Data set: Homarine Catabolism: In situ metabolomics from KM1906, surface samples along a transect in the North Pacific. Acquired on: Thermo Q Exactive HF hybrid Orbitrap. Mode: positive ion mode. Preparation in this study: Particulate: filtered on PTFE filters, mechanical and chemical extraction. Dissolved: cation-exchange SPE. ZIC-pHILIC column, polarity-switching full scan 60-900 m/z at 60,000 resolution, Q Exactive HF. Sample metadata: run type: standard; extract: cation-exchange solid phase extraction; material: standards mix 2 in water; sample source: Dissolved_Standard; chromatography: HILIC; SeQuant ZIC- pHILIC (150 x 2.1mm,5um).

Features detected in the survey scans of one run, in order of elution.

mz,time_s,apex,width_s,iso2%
113.047,484,6.6e4,10,-
631.194,484,3.5e4,17,-
132.077,484,2.0e4,8,-
112.076,485,1.2e5,4,-
166.123,485,8.0e4,5,-
367.094,485,6.9e4,17,-
352.172,485,4.9e4,21,-
360.064,485,4.5e4,17,-
340.348,485,2.4e4,13,-
126.055,486,7.2e4,15,-
134.063,486,6.5e4,16,-
190.126,486,2.8e4,27,-
398.185,486,2.7e4,28,-
168.946,486,2.0e4,9,-
278.112,487,6.2e4,28,-
108.045,487,4.6e4,22,-
88.051,487,4.3e4,80,-
80.050,488,1.6e5,19,-
96.056,488,1.4e5,14,-
85.051,488,1.3e5,6,-
123.055,488,1.3e5,18,-
97.040,488,1.2e5,10,-
120.056,488,9.6e4,9,-
537.205,488,8.4e4,10,-
233.112,488,8.2e4,48,-
69.045,488,7.9e4,7,-
210.058,488,7.6e4,28,-
98.060,488,6.7e4,35,-
367.208,488,6.6e4,24,-
111.056,488,5.8e4,14,-
107.061,488,5.8e4,8,-
111.067,488,5.7e4,8,-
159.022,488,5.5e4,4,-
226.053,488,5.4e4,10,-
97.051,488,5.4e4,5,-
250.051,488,5.4e4,26,-
110.072,488,5.2e4,18,-
106.066,488,5.2e4,5,-
136.062,488,4.7e4,25,-
77.039,488,4.2e4,6,-
240.069,488,3.1e4,8,-
105.070,488,3.0e4,8,-
148.112,488,2.9e4,16,-
99.092,488,2.7e4,14,-
119.061,488,2.4e4,10,-
145.069,488,2.2e4,13,-
142.996,488,2.2e4,4,-
179.064,488,2.1e4,25,-
122.072,488,2.0e4,5,-
360.181,488,2.0e4,21,-
537.189,489,5.4e4,15,-
117.103,489,4.0e4,13,-
87.056,489,3.5e4,9,-
84.081,489,3.4e4,19,-
178.986,489,3.3e4,49,-
251.223,489,2.3e4,29,-
324.077,490,8.0e4,14,-
84.056,490,5.9e4,11,-
135.067,490,3.6e4,17,-
175.119,490,3.1e4,37,-
536.166,490,2.7e4,5,-
223.053,490,2.7e4,6,-
127.039,490,2.5e4,28,-
335.978,490,2.3e4,25,-
581.168,491,4.3e4,14,-
127.087,491,3.5e4,17,-
436.343,491,2.1e4,11,-
284.047,492,2.2e4,5,-
60.058,492,2.1e4,27,-
123.041,493,6.2e4,19,-
70.041,493,3.8e4,16,-
77.039,493,3.5e4,6,-
183.161,493,2.0e4,18,-
216.095,493,6.7e4,21,-
219.048,493,3.8e4,28,-
351.052,493,2.4e4,7,-
265.104,493,2.4e4,4,-
178.123,493,2.3e4,6,-
358.986,493,2.0e4,7,-
167.107,493,2.0e4,16,-
113.048,494,1.3e5,18,-
126.055,494,9.2e4,12,-
139.058,494,8.7e4,23,-
94.040,494,8.4e4,18,-
307.101,494,6.1e4,20,-
494.074,494,4.8e4,14,-
465.184,494,4.5e4,16,-
218.045,494,3.8e4,18,-
268.159,494,2.8e4,16,-
164.136,494,2.7e4,45,-
159.121,494,2.6e4,23,-
539.131,494,2.6e4,20,-
477.163,495,1.2e5,15,-
245.090,495,8.2e4,15,-
302.146,495,5.8e4,15,-
455.181,495,4.4e4,17,-
105.045,495,4.4e4,22,-
531.143,495,4.3e4,9,-
113.071,495,3.6e4,15,-
100.113,496,1.2e5,104,-
